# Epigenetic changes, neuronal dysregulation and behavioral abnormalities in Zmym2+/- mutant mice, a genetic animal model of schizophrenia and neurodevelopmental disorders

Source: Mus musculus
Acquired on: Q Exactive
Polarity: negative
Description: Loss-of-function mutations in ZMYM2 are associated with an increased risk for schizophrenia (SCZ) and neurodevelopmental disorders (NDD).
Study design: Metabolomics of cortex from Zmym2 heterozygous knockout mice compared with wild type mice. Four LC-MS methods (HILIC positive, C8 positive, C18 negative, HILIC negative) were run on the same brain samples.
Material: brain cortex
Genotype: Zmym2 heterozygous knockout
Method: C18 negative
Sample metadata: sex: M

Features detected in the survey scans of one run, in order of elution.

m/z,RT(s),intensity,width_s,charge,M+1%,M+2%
174.088,42,9.5e5,1,-,-,-
173.093,42,9.0e5,1,-,-,-
318.986,42,9.0e5,1,-,-,-
407.200,42,8.7e5,1,-,-,-
241.059,42,8.7e5,2,-,-,-
189.088,42,8.6e5,1,-,-,-
392.201,42,8.5e5,1,-,-,-
444.197,42,7.7e5,1,-,-,-
113.035,42,7.5e5,2,-,-,-
101.072,42,7.3e5,1,-,-,-
155.046,42,6.6e5,1,-,-,-
321.130,42,6.6e5,2,-,-,-
168.027,42,6.3e5,1,-,-,-
472.178,42,5.3e5,2,-,-,-
280.103,42,5.2e5,2,-,-,-
231.022,42,3.9e5,1,-,-,-
250.093,42,2.8e5,1,-,-,-
287.008,42,2.9e6,1,-,-,-
293.042,42,2.8e6,1,-,-,-
386.146,42,2.4e6,1,-,-,-
281.030,42,2.2e6,1,-,-,-
779.354,42,2.1e6,1,-,-,-
302.982,42,2.0e6,1,-,-,-
275.124,42,1.9e6,2,-,-,-
585.215,42,1.8e6,1,-,-,-
239.016,42,1.8e6,1,-,-,-
309.016,42,1.7e6,1,-,-,-
329.112,42,1.4e6,2,-,-,-
286.080,42,1.3e6,2,-,-,-
189.051,42,1.3e6,1,-,-,-
229.082,42,1.3e6,1,-,-,-
287.064,42,1.1e6,2,-,-,-
454.147,42,9.6e5,1,-,-,-
315.081,42,9.3e5,1,-,-,-
117.019,42,7.7e5,2,-,-,-
203.067,42,7.4e5,1,-,-,-
320.075,42,6.7e5,2,-,-,-
221.060,42,6.4e5,1,-,-,-
252.065,42,4.9e5,2,-,-,-
302.064,42,4.6e5,1,-,-,-
385.146,42,4.5e5,2,-,-,-
292.114,42,4.0e5,1,-,-,-
122.985,42,3.9e5,1,-,-,-
72.993,42,3.5e5,1,-,-,-
387.115,42,3.4e5,2,-,-,-
404.104,42,2.9e5,2,-,-,-
569.211,43,2.9e6,1,-,-,-
261.072,43,2.4e6,2,-,-,-
527.164,43,2.1e6,1,-,-,-
448.092,43,2.1e6,1,-,-,-
255.076,43,1.8e6,2,-,-,-
652.179,43,1.3e6,1,-,-,-
270.076,43,1.3e6,2,-,-,-
438.142,43,1.1e6,1,-,-,-
459.139,43,1.1e6,1,-,-,-
773.298,43,1.1e6,1,-,-,-
181.029,43,1.1e6,2,-,-,-
694.226,43,1.0e6,1,-,-,-
186.970,43,8.9e5,3,-,-,-
507.149,43,8.9e5,3,-,-,-
239.077,43,8.8e5,3,-,-,-
233.077,43,8.6e5,2,-,-,-
642.229,43,8.3e5,1,-,-,-
710.231,43,8.0e5,1,-,-,-
242.051,43,8.0e5,2,-,-,-
488.161,43,7.4e5,2,-,-,-
288.974,43,7.2e5,1,-,-,-
621.207,43,7.2e5,1,-,-,-
293.098,43,7.0e5,3,-,-,-
231.098,43,6.6e5,2,-,-,-
215.032,43,5.4e5,2,-,-,-
746.222,43,4.8e5,1,-,-,-
259.954,43,4.8e5,4,-,-,-
219.062,43,4.5e5,1,-,-,-
396.095,43,4.4e5,2,-,-,-
381.109,43,4.3e5,3,-,-,-
146.283,43,3.8e5,2,-,-,-
326.109,43,3.6e5,2,-,-,-
341.108,43,3.5e5,3,-,-,-
612.114,43,3.5e5,4,-,-,-
145.810,43,3.4e5,2,-,-,-
380.091,43,2.1e6,2,-,-,-
563.156,43,1.7e6,2,-,-,-
346.986,43,1.3e6,4,-,-,-
819.241,43,8.8e5,1,-,-,-
160.061,43,8.8e5,3,-,-,-
777.194,43,8.5e5,1,-,-,-
537.006,43,7.8e5,4,-,-,-
521.109,43,7.5e5,1,-,-,-
704.174,43,7.4e5,2,-,-,-
436.112,43,3.9e5,2,-,-,-
829.190,43,3.7e5,2,-,-,-
529.188,43,3.2e5,2,-,-,-
400.138,43,3.1e5,3,-,-,-
106.605,43,3.0e5,3,-,-,-
646.124,43,2.0e6,2,1,21,-
761.190,43,1.8e6,2,1,20,-
106.981,43,1.7e6,3,-,-,-
550.094,43,1.6e6,4,-,-,-
386.130,43,9.4e5,3,-,-,-
767.243,43,7.9e5,2,-,-,-
304.070,43,7.9e5,2,-,-,-
603.070,43,7.7e5,2,-,-,-
114.056,43,6.8e5,4,-,-,-
698.121,43,6.4e5,2,-,-,-
394.102,43,6.4e5,3,-,-,-
358.032,43,6.3e5,3,-,-,-
615.152,43,5.3e5,3,-,-,-
662.127,43,3.9e5,2,-,-,-
306.066,43,3.7e5,3,-,-,-
368.058,43,3.3e5,3,-,-,-
813.186,43,1.8e6,2,1,22,20
736.158,43,1.4e6,4,-,-,-
390.040,43,8.1e5,2,-,-,-
461.008,43,5.4e5,3,-,-,-
740.167,43,5.2e5,2,-,-,-
181.071,43,4.2e5,4,-,-,-
222.991,43,3.2e5,4,-,-,-
125.004,44,2.3e6,4,-,-,-
771.138,44,1.5e6,2,1,19,32
474.145,44,6.3e5,2,-,-,-
198.971,44,4.9e5,3,-,-,-
132.234,44,3.6e5,3,-,-,-
728.086,44,3.6e5,3,-,-,-
557.101,44,2.8e6,3,1,13,17
640.069,44,2.2e6,2,-,-,-
765.084,44,2.1e6,2,1,28,-
279.083,44,9.1e5,2,-,-,-
322.044,44,6.6e5,5,-,-,-
404.130,44,6.2e5,2,-,-,-
376.031,44,5.5e5,3,-,-,-
116.007,44,5.0e5,2,-,-,-
642.066,44,4.8e5,2,-,-,-
367.135,44,4.5e5,1,-,-,-
823.135,44,3.8e5,2,-,-,-
183.970,44,3.8e5,3,-,-,-
781.088,44,3.7e5,2,-,-,-
807.131,44,2.4e6,2,1,24,22
515.054,44,2.3e6,3,1,18,-
399.118,44,2.3e6,3,1,14,-
472.001,44,2.1e6,3,1,13,13
257.044,44,1.9e6,2,-,-,-
274.104,44,1.7e6,3,-,-,-
345.097,44,1.0e6,2,-,-,-
441.945,44,9.3e5,2,-,-,-
372.114,44,8.6e5,2,-,-,-
265.067,44,7.6e5,2,-,-,-
302.073,44,7.2e5,4,-,-,-
335.994,44,6.4e5,3,-,-,-
81.953,44,4.8e5,4,-,-,-
286.059,44,4.8e5,3,-,-,-
328.081,44,4.7e5,2,-,-,-
385.103,44,4.2e5,2,-,-,-
260.088,44,4.0e5,3,-,-,-
656.073,44,3.2e5,2,-,-,-
358.092,45,5.6e5,2,-,-,-
753.072,45,4.6e5,2,-,-,-
229.046,45,3.8e5,3,-,-,-
787.034,45,3.2e5,2,-,-,-
446.958,45,3.2e5,2,-,-,-
680.982,45,3.1e5,2,-,-,-
212.970,45,2.9e5,2,-,-,-
116.072,45,1.2e6,3,-,-,-
597.017,45,9.6e5,3,-,-,-
722.031,45,8.6e5,2,-,-,-
257.077,45,6.4e5,2,-,-,-
283.078,45,5.3e5,2,-,-,-
767.081,45,5.3e5,2,-,-,-
641.071,45,4.1e5,2,-,-,-
116.694,45,3.3e5,2,-,-,-
344.017,45,2.9e5,2,-,-,-
430.953,45,2.2e6,3,-,-,-
254.033,45,1.3e6,2,-,-,-
771.061,45,5.9e5,2,-,-,-
555.967,45,5.1e5,2,-,-,-
738.154,45,5.0e5,3,-,-,-
245.970,45,4.1e5,4,-,-,-
206.960,45,3.4e5,3,-,-,-
124.003,45,3.0e6,1,-,-,-
221.974,45,2.8e6,3,-,-,-
521.032,45,1.3e6,2,-,-,-
167.021,45,1.0e6,2,-,-,-
455.084,45,1.0e6,1,-,-,-
381.084,45,9.2e5,1,-,-,-
405.040,45,6.5e5,3,-,-,-
250.019,45,5.6e5,3,-,-,-
286.041,45,5.2e5,1,-,-,-
94.981,45,4.9e5,3,-,-,-
646.046,45,4.8e5,2,-,-,-
149.009,45,4.7e5,4,-,-,-
471.116,45,4.1e5,1,-,-,-
182.976,45,3.6e5,3,-,-,-
304.061,45,3.6e5,5,-,-,-
806.135,45,3.5e5,1,-,-,-
775.146,45,3.5e5,1,-,-,-
124.013,46,2.3e6,4,-,-,-
767.131,46,2.2e6,2,1,27,19
532.112,46,1.0e6,2,-,-,-
657.127,46,9.5e5,2,1,28,-
411.095,46,8.0e5,2,-,-,-
